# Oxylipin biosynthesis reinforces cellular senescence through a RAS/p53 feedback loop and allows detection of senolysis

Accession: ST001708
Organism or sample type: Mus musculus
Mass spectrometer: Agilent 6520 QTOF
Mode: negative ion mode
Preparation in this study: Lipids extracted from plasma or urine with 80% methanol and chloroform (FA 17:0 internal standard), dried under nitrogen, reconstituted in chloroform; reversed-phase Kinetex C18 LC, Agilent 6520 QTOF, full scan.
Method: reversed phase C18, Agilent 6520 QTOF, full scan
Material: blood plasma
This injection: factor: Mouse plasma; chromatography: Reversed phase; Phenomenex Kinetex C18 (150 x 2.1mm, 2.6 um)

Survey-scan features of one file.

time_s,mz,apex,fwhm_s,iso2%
1453,153.090,1.8e3,12,-
1453,84.011,9.0e2,11,-
1454,221.153,1.2e3,21,-
1454,279.234,1.2e3,14,-
1454,190.944,1.0e3,61,-
1455,199.165,2.2e3,9,-
1455,851.491,1.4e3,12,-
1455,241.144,1.3e3,9,-
1455,921.532,1.1e3,7,-
1455,215.133,1.1e3,6,-
1455,805.456,1.0e3,19,-
1455,687.245,1.0e3,34,-
1455,419.323,9.1e2,6,-
1455,871.505,8.4e2,7,-
1456,213.145,1.5e3,12,-
1456,184.178,1.1e3,32,-
1456,368.235,9.7e2,13,-
1456,143.102,8.3e2,22,-
1457,443.166,2.3e3,23,-
1457,171.089,1.0e3,8,-
1459,143.034,1.1e3,12,-
1460,841.967,1.0e3,94,-
1460,313.234,9.0e2,8,-
1460,153.054,7.8e2,14,-
1461,200.120,1.5e3,31,-
1461,765.276,1.1e3,12,-
1461,695.317,9.4e2,8,-
1461,249.966,9.4e2,8,-
1462,241.210,7.9e2,9,-
1464,489.323,1.6e3,9,-
1464,151.108,8.3e2,18,-
1465,213.149,2.3e3,32,-
1465,921.515,8.4e2,6,-
1466,139.106,1.3e3,11,-
1466,101.003,1.2e3,12,-
1466,223.166,8.0e2,11,-
1467,1112.984,1.1e3,152,-
1467,197.965,9.0e2,7,-
1467,493.397,8.3e2,6,-
1468,804.450,1.1e3,12,-
1468,167.071,9.8e2,10,-
1468,627.511,9.0e2,9,-
1468,740.352,8.2e2,15,-
1469,857.524,1.2e3,16,-
1470,409.338,1.1e3,11,-
1470,181.119,1.0e3,9,-
1470,181.155,8.3e2,11,-
1471,133.051,7.9e2,13,-
1472,227.196,1.6e3,8,-
1472,139.039,8.9e2,25,-
1473,111.077,1.3e3,18,-
1474,517.297,1.6e3,20,-
1474,321.178,1.1e3,12,-
1476,157.086,1.7e3,40,-
1476,89.024,8.3e2,15,-
1476,107.051,7.5e2,7,-
1477,199.168,2.4e3,28,-
1477,966.001,9.8e2,74,-
1477,934.566,9.1e2,18,-
1477,534.197,7.4e2,24,-
1478,213.145,1.4e3,12,-
1478,368.239,8.8e2,16,-
1478,165.088,7.5e2,6,-
1479,174.967,1.7e3,52,-
1479,143.069,1.1e3,11,-
1479,607.490,7.6e2,15,-
1480,194.988,2.2e3,7,-
1480,773.631,1.2e3,15,-
1480,514.891,1.0e3,25,-
1480,697.276,7.6e2,14,-
1481,195.129,1.1e3,8,-
1481,143.034,8.8e2,9,-
1481,337.236,8.1e2,9,-
1482,325.238,1.3e3,7,-
1483,768.392,1.6e3,18,-
1483,656.889,1.3e3,34,-
1483,1037.001,1.3e3,18,-
1483,231.127,1.1e3,10,-
1483,495.419,9.1e2,6,-
1483,774.637,9.1e2,21,-
1484,297.248,1.5e3,19,-
1484,221.156,1.1e3,10,-
1484,157.049,1.1e3,10,-
1484,165.126,1.0e3,15,-
1484,225.124,8.3e2,11,-
1484,147.067,7.4e2,7,-
1486,390.310,1.5e3,24,-
1486,617.269,9.8e2,18,-
1486,431.334,8.6e2,9,-
1486,357.200,7.7e2,10,-
1487,125.023,8.1e2,12,-
1488,490.329,1.1e3,30,-
1488,151.075,1.0e3,25,-
1488,223.026,8.5e2,21,-
1489,850.473,2.3e3,45,-
1489,776.423,1.5e3,24,-
1489,101.002,9.6e2,18,-
1489,327.209,9.5e2,13,-
1489,625.485,7.5e2,5,-
1490,199.165,2.1e3,7,-
1490,967.158,1.8e3,42,-
1490,423.371,1.2e3,8,-
1490,295.259,9.8e2,12,-
1491,127.073,2.2e3,54,-
1491,221.150,1.3e3,6,-
1491,179.109,1.2e3,15,-
1491,143.033,1.1e3,14,-
1491,381.333,1.1e3,6,-
1491,151.108,1.1e3,23,-
1491,184.176,1.0e3,27,-
1491,179.139,8.0e2,15,-
1492,689.355,8.6e2,18,-
1493,195.137,1.5e3,6,-
1493,159.067,1.2e3,10,-
1493,149.010,1.1e3,34,-
1493,153.054,9.0e2,15,-
1494,109.029,7.7e2,59,-
1495,171.065,1.3e3,19,-
1495,833.558,9.8e2,13,-
1496,91.022,2.4e3,25,-
1497,121.064,1.1e3,18,-
1498,762.621,2.0e3,45,-
1498,293.177,1.4e3,18,-
1498,859.534,1.1e3,9,-
1498,623.472,1.0e3,7,-
1498,363.946,8.7e2,13,-
1498,357.203,8.6e2,8,-
1498,881.592,8.6e2,10,-
1499,183.065,1.2e3,18,-
1500,381.331,9.5e2,7,-
1501,859.547,1.5e3,14,-
1501,215.126,1.3e3,9,-
1501,1036.999,1.2e3,16,-
1501,983.017,7.8e2,43,-
1501,897.558,7.5e2,12,-
1501,509.401,7.4e2,8,-
1502,284.931,1.9e3,34,-
1502,423.383,1.2e3,9,-
1503,223.027,1.1e3,4,-
1504,857.583,1.8e3,12,-
1504,431.341,1.8e3,16,-
1504,514.893,1.2e3,12,-
1504,878.505,1.2e3,36,-
1505,139.109,1.5e3,15,-
1505,101.003,1.3e3,16,-
1506,171.100,1.0e3,5,-
1506,167.069,1.0e3,5,-
1506,857.529,9.6e2,15,-
1506,170.945,8.3e2,10,-
1507,709.648,1.8e3,21,-
1507,200.120,1.8e3,45,-
1507,776.418,1.6e3,18,-
1507,773.628,1.5e3,12,-
1507,839.564,1.0e3,9,-
1507,695.319,1.0e3,7,-
1507,739.548,9.2e2,9,-
1507,906.540,9.0e2,21,-
1508,143.069,1.7e3,59,-
1508,133.055,1.1e3,11,-
1508,137.095,1.1e3,11,-
1508,157.049,1.0e3,26,-
1509,409.342,9.7e2,9,-
1510,657.555,2.0e3,27,-
1510,431.335,1.8e3,20,-
1510,833.560,1.6e3,14,-
1510,860.534,8.3e2,8,-
1511,423.374,1.9e3,8,-
1511,758.534,1.5e3,55,-
1511,823.577,8.7e2,8,-
1511,833.572,8.6e2,18,-
1512,211.132,1.7e3,7,-
1512,111.077,1.5e3,44,-
1512,1055.950,1.3e3,10,-
1512,395.346,9.4e2,10,-
1512,84.016,9.2e2,15,-
1513,702.594,2.2e3,91,-
1513,229.173,2.0e3,10,-
1513,774.632,1.2e3,15,-
1513,686.592,1.1e3,24,-
1513,848.562,1.0e3,14,-
1513,355.227,9.7e2,9,-
1514,223.025,1.4e3,8,-
1514,143.105,9.6e2,15,-
1514,859.536,8.6e2,15,-
1515,153.090,2.2e3,15,-
1515,190.944,1.3e3,24,-
1515,623.486,9.6e2,27,-
1516,769.454,1.3e3,12,-
1516,707.572,1.0e3,5,-
1516,753.521,1.0e3,8,-
1516,751.493,9.2e2,18,-
1516,965.995,7.7e2,12,-
1517,141.053,2.5e3,99,-
1517,832.567,2.1e3,29,-
1517,649.630,1.7e3,27,-
1517,137.096,1.1e3,6,-
1517,165.091,9.8e2,28,-
1518,185.080,1.3e3,23,-
1518,699.559,1.1e3,47,-
1519,390.310,1.9e3,48,-
1519,740.356,1.2e3,39,-
1519,833.548,1.2e3,12,-
1519,973.612,7.4e2,9,-
1520,646.613,8.1e2,37,-
1520,508.438,7.3e2,10,-
1521,145.052,1.6e3,39,-
1521,167.072,1.2e3,15,-
1521,759.537,8.9e2,15,-
1522,213.144,1.8e3,21,-
1522,878.513,1.3e3,30,-
1522,839.560,1.1e3,9,-
1522,625.466,1.1e3,4,-
1522,739.546,8.1e2,6,-
1522,983.633,7.6e2,14,-
1523,93.033,8.4e2,15,-
1524,221.152,1.2e3,8,-
1524,133.052,1.1e3,6,-
1524,167.138,1.0e3,9,-
1524,135.080,9.9e2,9,-
1524,123.045,9.7e2,28,-
1524,477.394,8.3e2,10,-
1524,643.574,8.0e2,30,-
1525,934.573,1.2e3,22,-
1525,848.564,9.8e2,9,-
1525,969.643,8.8e2,7,-
1526,125.060,1.9e3,34,-
1526,883.550,1.2e3,13,-
1526,327.244,9.7e2,10,-
1526,183.064,8.7e2,7,-
1527,507.427,1.3e3,12,-
1527,157.051,1.2e3,18,-
1527,118.059,7.9e2,14,-
1528,833.567,1.2e3,9,-
1528,656.891,9.1e2,18,-
1529,157.085,1.7e3,34,-
1529,286.270,8.8e2,9,-
1530,147.068,7.5e2,10,-
1531,804.452,1.7e3,27,-
1531,858.600,1.5e3,27,-
1531,130.085,8.6e2,12,-
1532,181.156,1.0e3,24,-
1532,114.065,8.1e2,19,-
1532,607.485,8.1e2,13,-
1533,229.170,1.8e3,5,-
1533,591.506,1.1e3,11,-
1533,89.026,8.2e2,26,-
1536,495.435,2.0e3,12,-
1536,153.055,1.4e3,9,-
1536,101.019,1.3e3,12,-
1536,170.944,1.2e3,11,-
1536,151.075,1.1e3,13,-
1537,199.168,2.3e3,10,-
1537,341.228,1.8e3,19,-
1537,194.991,1.6e3,13,-
1537,623.471,8.6e2,11,-
1538,833.549,1.1e3,11,-
1538,561.469,7.8e2,11,-
1539,137.095,1.5e3,15,-
1539,167.071,1.3e3,16,-
1539,686.531,1.2e3,27,-
1539,699.546,1.0e3,7,-
1539,165.126,9.8e2,21,-
1539,131.034,7.6e2,17,-
1540,495.427,1.5e3,16,-
1540,768.864,1.2e3,124,-
1541,131.070,1.5e3,43,-
1541,197.152,1.3e3,9,-
1541,125.024,1.0e3,20,-
1542,685.526,2.5e3,28,-
1542,139.108,1.9e3,30,-
1542,326.252,1.2e3,6,-
1542,165.089,8.5e2,21,-
1543,718.215,1.1e3,13,-
1543,837.544,1.0e3,12,-
1543,881.591,8.3e2,10,-
1543,649.495,8.0e2,9,-
1545,153.090,2.3e3,16,-
1545,381.330,1.4e3,23,-
1545,157.050,8.9e2,6,-
1546,257.164,1.8e3,12,-
1546,753.505,1.5e3,15,-
1546,321.178,1.5e3,5,-
1546,509.404,1.1e3,8,-
1546,896.770,9.3e2,26,-
1547,284.931,2.0e3,26,-
1547,143.107,1.2e3,11,-
1548,145.053,1.8e3,26,-
1548,221.152,1.3e3,12,-
1548,170.086,8.8e2,6,-
1549,447.267,2.3e3,27,-
1549,832.565,9.6e2,7,-
1550,171.101,1.7e3,10,-
1551,179.106,1.5e3,9,-
1551,181.155,1.0e3,18,-
1551,183.065,9.3e2,6,-
1552,671.507,2.3e3,6,-
1552,286.274,1.7e3,32,-
1552,835.555,1.1e3,6,-
1552,879.793,1.0e3,27,-
1552,925.839,8.3e2,26,-
1552,982.170,7.9e2,9,-
1552,621.492,7.6e2,11,-
1553,339.246,1.2e3,14,-
1553,451.452,7.6e2,6,-
1554,169.086,2.2e3,93,-
1555,229.173,2.0e3,8,-
1555,567.534,2.0e3,33,-
1555,859.552,1.6e3,17,-
1555,141.050,1.5e3,12,-
1555,1036.993,1.5e3,38,-
1555,672.523,1.2e3,12,-
1555,243.136,1.1e3,10,-
1556,493.415,1.6e3,39,-
1556,167.070,1.1e3,8,-
1556,343.226,7.7e2,12,-
1557,591.514,1.5e3,28,-
1557,729.592,1.3e3,14,-
1557,326.254,1.1e3,24,-
1558,229.166,1.7e3,8,-
1558,249.964,1.7e3,26,-
1558,749.399,1.6e3,9,-
1558,895.765,1.5e3,20,-
1558,293.179,1.4e3,9,-
1558,593.489,1.3e3,18,-
1558,883.571,1.1e3,10,-
1558,811.553,1.1e3,11,-
1558,953.644,9.6e2,16,-
1558,855.645,8.1e2,12,-
1558,947.606,7.6e2,7,-
1559,297.251,1.7e3,28,-
1559,439.323,1.1e3,9,-
1559,197.150,9.9e2,16,-
1560,155.105,2.1e3,20,-
1560,157.085,1.8e3,22,-
1560,411.317,9.7e2,7,-
1560,535.425,8.2e2,16,-
1561,257.168,2.3e3,14,-
1561,774.631,1.2e3,15,-
1561,883.553,1.0e3,7,-
1561,903.560,7.9e2,15,-
1562,153.092,2.3e3,26,-
1562,727.572,1.4e3,9,-
1562,185.081,1.1e3,10,-
1562,84.012,1.1e3,39,-
1562,747.609,9.7e2,7,-
1562,751.560,8.1e2,7,-
1564,157.050,1.6e3,23,-
1565,907.828,2.3e3,39,-
1565,229.172,2.0e3,10,-
1565,310.283,1.3e3,28,-
1565,725.495,1.2e3,7,-
1565,444.248,1.2e3,7,-
1565,709.943,1.1e3,97,-
1566,509.443,2.2e3,9,-
1567,593.500,1.3e3,17,-
1567,93.033,1.1e3,14,-
1567,431.338,8.9e2,9,-
1568,411.319,1.1e3,5,-
1568,231.126,9.7e2,7,-
1568,1122.018,9.4e2,21,-
1569,89.026,8.2e2,14,-
1570,137.092,1.0e3,10,-
1570,114.067,8.2e2,13,-
1570,135.081,7.4e2,8,-
1571,247.119,9.6e2,12,-
1571,967.632,7.6e2,15,-
1573,81.036,1.3e3,43,-
1573,133.052,1.2e3,75,-
1574,509.421,1.4e3,9,-
1574,569.364,1.2e3,11,-
1574,439.324,9.3e2,9,-
1574,243.133,9.0e2,9,-
1574,429.216,9.0e2,8,-
1574,985.662,7.4e2,7,-
1575,131.071,1.5e3,29,-
1575,139.039,1.3e3,21,-
1575,737.564,8.6e2,9,-
1576,514.895,8.9e2,12,-
1576,327.235,8.6e2,11,-
1577,747.622,1.8e3,9,-
1577,227.188,1.8e3,7,-
1577,943.374,1.7e3,19,-
1577,657.402,1.5e3,12,-
1577,609.475,1.4e3,12,-
1577,767.559,1.3e3,11,-
1577,273.137,1.2e3,9,-
1577,965.999,8.4e2,12,-
1577,827.614,8.0e2,5,-
1577,809.583,7.9e2,6,-
1577,460.326,7.8e2,14,-
1578,507.424,1.2e3,25,-
1579,157.085,2.0e3,12,-
1579,123.080,1.6e3,113,-
1579,431.343,1.1e3,15,-
1580,681.337,1.7e3,12,-
1580,355.216,1.0e3,11,-
1580,623.478,1.0e3,7,-
1580,679.546,9.3e2,9,-
1581,609.490,8.6e2,8,-
1581,125.023,8.3e2,21,-
